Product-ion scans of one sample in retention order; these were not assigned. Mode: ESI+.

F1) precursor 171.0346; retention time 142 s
strong (>30%): 97.0082
medium (5-30%): 55.0551 60.9872 71.9301 72.0451 72.9379 78.9978 90.9485 93.0579 107.9509 120.0240 125.9613 148.0186 148.9771
weak (<5%): 55.9349 69.0702 89.9405 92.0497

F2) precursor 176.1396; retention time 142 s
strong (>30%): 70.0659 97.0082 125.0029
medium (5-30%): 78.9977 106.9922
weak (<5%): 55.0547 55.9348 60.9869 65.0390 85.0651 91.0545 120.0238 148.0187 149.0235

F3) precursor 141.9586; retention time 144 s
strong (>30%): 97.0082 120.0240
medium (5-30%): 60.9873 78.9977
weak (<5%): 55.0547 69.0338 70.0659 95.0857 98.0606

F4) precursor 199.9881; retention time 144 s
strong (>30%): 55.9352 72.9379 97.0082 125.0028
medium (5-30%): 55.0551 69.0706 71.9301 78.9977 90.9482 106.9924 125.9611 128.9509 146.9615 153.9561
weak (<5%): 107.9509 108.9586 135.9456 176.0134

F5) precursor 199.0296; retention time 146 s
strong (>30%): 97.0082 125.0028
medium (5-30%): 55.9352 69.0707 72.9379 78.9977 106.9923 146.9614
weak (<5%): 55.0550 60.9872 71.9301 90.9483 120.0240 125.9614 128.9510 148.0186 153.9558 176.0139

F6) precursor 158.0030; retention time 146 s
strong (>30%): 97.0081
medium (5-30%): 56.9655 78.9977 125.0028
weak (<5%): 55.0548 55.9350 60.9869 67.0548 69.0701 71.0495 72.9374 91.0545 93.0702 95.0490

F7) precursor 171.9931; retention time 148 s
strong (>30%): 71.9301 72.9379 97.0082 125.9612 148.9773
medium (5-30%): 55.0551 68.9529 72.0452 78.9976 89.9404 90.9033 90.9482 107.9509 120.0240 148.0184
weak (<5%): 67.0546 69.0705 79.0546

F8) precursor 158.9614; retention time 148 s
strong (>30%): 97.0082 125.0028
medium (5-30%): 55.9349 71.0494 72.9379 78.9977
weak (<5%): 55.0548 56.9654 57.0701 67.0547 69.0702 70.0657 76.9336 81.0702 90.9483 95.0857 106.9924 120.0234

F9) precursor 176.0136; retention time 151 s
strong (>30%): 97.0082 125.0029
medium (5-30%): 78.9977
weak (<5%): 60.9869 70.0654 106.9921 120.0241 148.0187

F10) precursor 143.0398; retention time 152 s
strong (>30%): 97.0082
medium (5-30%): 60.9873 78.9977 98.0606 120.0240
weak (<5%): 55.0551 56.9656 69.0343 70.0659 88.0239

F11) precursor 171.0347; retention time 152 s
strong (>30%): 97.0082
medium (5-30%): 55.0551 55.9348 68.9529 71.9301 72.0450 72.9379 78.9978 89.9400 93.0580 107.9511 120.0241 125.9613 148.0186 148.9770
weak (<5%): 60.9869 69.0701 90.9479

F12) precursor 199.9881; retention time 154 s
strong (>30%): 55.9352 97.0082 125.0028
medium (5-30%): 55.0551 69.0707 71.9300 72.9379 78.9977 90.9482 106.9923 125.9613 128.9513 146.9615 153.9561
weak (<5%): 107.9508 108.9588 135.9455 176.0136

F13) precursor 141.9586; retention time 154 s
strong (>30%): 97.0082 120.0240
medium (5-30%): 60.9874 78.9978 98.0607
weak (<5%): 55.0548 56.9652 67.0546 70.0654 112.0398

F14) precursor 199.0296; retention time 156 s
strong (>30%): 97.0082 125.0028
medium (5-30%): 55.9352 69.0706 72.9379 78.9977 90.9483 106.9925 146.9613
weak (<5%): 55.0551 60.9872 71.9300 108.9588 120.0239 125.9612 128.9509 153.9560 176.0137

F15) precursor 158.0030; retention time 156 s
strong (>30%): 97.0081
medium (5-30%): 78.9977 125.0028
weak (<5%): 55.0548 55.9348 56.9654 60.9869 67.0549 69.0703 71.0497 72.9374 74.9380 120.0240

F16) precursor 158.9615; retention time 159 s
strong (>30%): 97.0082 125.0029
medium (5-30%): 55.9348 72.9379 78.9977
weak (<5%): 55.9373 56.9429 60.9871 67.0547 70.0007 71.0495 71.9297 81.0703 90.9482 95.0857 106.9921 115.0550 142.9556

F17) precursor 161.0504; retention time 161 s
strong (>30%): 97.0082 138.0343
medium (5-30%): 78.9975
weak (<5%): 53.0025 60.9870 72.0812 72.9376 79.0546 91.0545 92.9587 105.0701 115.0548 120.0236 139.0290

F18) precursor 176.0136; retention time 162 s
strong (>30%): 97.0082 125.0029
medium (5-30%): 78.9977
weak (<5%): 55.9350 60.9869 65.0391 72.9375 84.0812 106.9924 120.0244 148.0190 149.0235

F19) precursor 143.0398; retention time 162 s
strong (>30%): 97.0082 120.0240
medium (5-30%): 78.9977 98.0606
weak (<5%): 55.0551 56.9652 60.9873 69.0343 70.0659 84.0451

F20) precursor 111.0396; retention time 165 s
strong (>30%): 72.9379 87.0047 90.9483 108.9587
medium (5-30%): 55.0550 55.9352 56.9656 69.0707 96.0099 99.9485
weak (<5%): 53.0028 71.9296 73.9378 77.9991 88.0237 89.9402 93.0701 107.9505

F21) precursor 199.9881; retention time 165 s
strong (>30%): 55.9353 97.0083 125.0030
medium (5-30%): 55.0551 69.0707 71.9301 72.9379 78.9978 90.9484 106.9924 125.9614 128.9511 146.9616 153.9562
weak (<5%): 60.9873 107.9512 108.9588 176.0135

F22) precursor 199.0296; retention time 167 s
strong (>30%): 97.0082 125.0028
medium (5-30%): 55.9352 69.0706 71.9300 72.9379 78.9977 90.9483 106.9923 146.9614
weak (<5%): 53.0026 55.0550 60.9873 108.9585 120.0240 125.9613 128.9512 153.9561

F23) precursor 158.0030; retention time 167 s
strong (>30%): 97.0081 125.0028
medium (5-30%): 78.9978
weak (<5%): 55.0546 55.9349 56.9652 60.9870 67.0547 69.0702 71.0498 72.9374 81.0699 95.0496 106.9925 120.0241

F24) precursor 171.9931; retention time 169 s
strong (>30%): 71.9301 97.0082 125.9613
medium (5-30%): 55.0551 68.9528 72.0452 72.9379 78.9977 89.9404 90.9034 90.9483 107.9509 120.0240 148.0189 148.9773
weak (<5%): 67.0546 69.0703 93.0574

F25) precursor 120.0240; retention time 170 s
strong (>30%): 97.0082
medium (5-30%): 60.9869 78.9977 91.0549 103.0546 120.0237
weak (<5%): 58.0656 59.0691 60.0450 60.0769 65.0391 90.9245 95.0494

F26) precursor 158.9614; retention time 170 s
strong (>30%): 97.0082 125.0027
medium (5-30%): 71.0495 72.9375 78.9977
weak (<5%): 55.0548 55.9349 60.9872 67.0548 69.0699 71.9297 72.0685 95.0861 105.9928 106.9922 113.0599 120.0236

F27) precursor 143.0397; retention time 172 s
strong (>30%): 97.0081 120.0239
medium (5-30%): 78.9977 98.0606
weak (<5%): 55.0551 56.9656 60.9873 69.0342 70.0659 88.0237

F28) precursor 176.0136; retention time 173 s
strong (>30%): 97.0081 125.0028
medium (5-30%): 78.9977
weak (<5%): 55.9349 60.9872 72.9375 106.9921 120.0239 148.0192

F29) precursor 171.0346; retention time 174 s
strong (>30%): 97.0082
medium (5-30%): 55.0550 55.9352 60.9873 71.9301 72.0451 72.9379 78.9978 89.9401 90.9481 92.0498 93.0579 107.9510 120.0240 125.9612 148.9777
weak (<5%): 65.0390 148.0183

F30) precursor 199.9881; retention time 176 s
strong (>30%): 55.9352 97.0082 125.0028
medium (5-30%): 55.0551 69.0706 71.9301 72.9379 78.9977 90.9483 106.9924 125.9613 128.9511 146.9615 153.9561
weak (<5%): 107.9505 108.9584 135.9455 176.0139

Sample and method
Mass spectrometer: Thermo-Fisher Q-Orbitrap MS/MS
Preparation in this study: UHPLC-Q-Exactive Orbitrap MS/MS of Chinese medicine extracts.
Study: B metadata-massive datasets upload-2021-11-1
